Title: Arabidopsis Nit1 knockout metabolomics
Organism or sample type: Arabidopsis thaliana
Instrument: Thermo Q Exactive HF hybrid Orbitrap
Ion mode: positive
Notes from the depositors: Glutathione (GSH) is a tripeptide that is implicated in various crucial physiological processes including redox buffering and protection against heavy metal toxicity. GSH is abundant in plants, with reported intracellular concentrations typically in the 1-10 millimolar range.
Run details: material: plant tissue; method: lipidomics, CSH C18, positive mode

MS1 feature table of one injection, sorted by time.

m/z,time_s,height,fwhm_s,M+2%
414.322,96,4.4e5,4,-
344.316,96,4.2e5,4,-
1044.332,96,3.6e5,4,-
784.477,97,1.6e6,3,12
284.331,97,5.3e5,3,-
330.243,97,4.7e5,3,-
1045.834,97,3.3e5,4,-
375.322,98,8.0e5,3,-
172.133,98,4.0e5,3,-
702.472,98,2.2e6,5,10
634.409,99,9.0e5,3,5
633.197,99,6.4e5,3,21
611.215,99,4.1e5,3,-
427.267,99,1.9e6,7,4
671.273,99,1.4e6,3,23
654.435,99,1.2e6,2,11
422.312,99,1.1e6,7,-
181.122,99,1.0e6,7,-
256.300,99,8.5e5,3,-
450.343,99,7.9e5,6,-
617.421,99,5.8e5,11,-
797.445,99,3.4e5,4,-
652.241,99,3.2e5,3,-
676.417,99,3.1e5,2,-
670.431,100,4.2e5,3,-
375.251,101,3.3e6,2,3
370.296,101,9.9e5,2,-
353.269,101,4.8e5,2,-
391.225,101,3.3e5,3,-
692.451,102,8.7e5,3,10
660.425,102,2.2e6,3,8
682.407,102,4.7e5,3,-
127.586,103,7.4e5,3,-
590.297,103,6.4e5,3,30
548.312,103,6.2e5,2,-
127.589,103,4.9e5,3,-
600.326,103,5.4e5,3,-
529.329,103,4.0e5,2,-
594.309,103,3.9e5,4,-
619.436,103,3.6e5,4,-
530.349,104,1.1e6,3,-
502.317,104,5.8e5,3,-
634.409,104,5.3e5,6,-
507.273,104,4.9e5,5,-
485.291,105,5.9e5,4,-
325.235,105,3.8e5,3,-
639.403,106,5.5e5,9,20
581.400,107,5.3e5,10,-
718.467,107,4.7e5,4,-
696.422,107,3.4e5,6,-
786.493,108,2.1e6,3,12
141.001,108,2.9e6,4,-
214.102,108,1.1e6,43,-
401.285,110,5.0e5,3,-
214.100,111,6.7e5,17,-
744.446,111,3.9e5,3,11
375.269,112,8.3e5,3,-
700.456,112,1.1e6,6,12
812.509,112,8.9e5,4,11
468.390,112,3.2e5,2,-
424.364,113,3.6e5,2,-
523.246,114,1.6e6,3,12
529.328,114,1.2e6,3,-
337.201,114,1.1e6,3,-
572.396,114,9.9e5,3,15
125.577,114,4.1e5,3,-
380.337,114,4.0e5,3,-
275.259,114,3.8e5,2,-
336.312,114,3.7e5,3,-
189.112,114,3.6e5,3,-
553.328,114,3.6e5,3,-
435.290,114,1.6e6,4,-
666.435,114,9.5e5,3,11
619.435,115,3.4e5,3,-
770.462,117,1.1e6,3,13
393.279,118,9.5e5,4,-
820.475,118,1.8e6,3,15
507.272,119,3.2e6,3,5
485.290,119,3.1e6,3,6
530.349,119,2.3e6,3,6
658.409,119,7.3e5,6,5
285.222,119,7.0e5,4,-
523.246,119,5.6e5,2,-
652.456,120,4.3e5,2,-
786.493,120,2.6e6,3,12
303.232,120,4.4e5,4,-
808.475,120,4.0e5,4,-
377.267,122,5.3e5,3,-
756.446,123,2.8e6,3,11
618.425,123,5.3e5,11,-
778.428,123,4.6e5,2,-
678.472,123,9.6e5,3,11
619.435,123,4.5e5,4,-
704.487,124,2.6e6,5,12
530.348,125,1.7e6,3,6
507.272,125,1.2e6,4,9
502.317,125,8.4e5,3,-
485.290,125,9.4e5,3,7
403.354,126,4.2e5,3,-
200.165,126,3.2e5,3,-
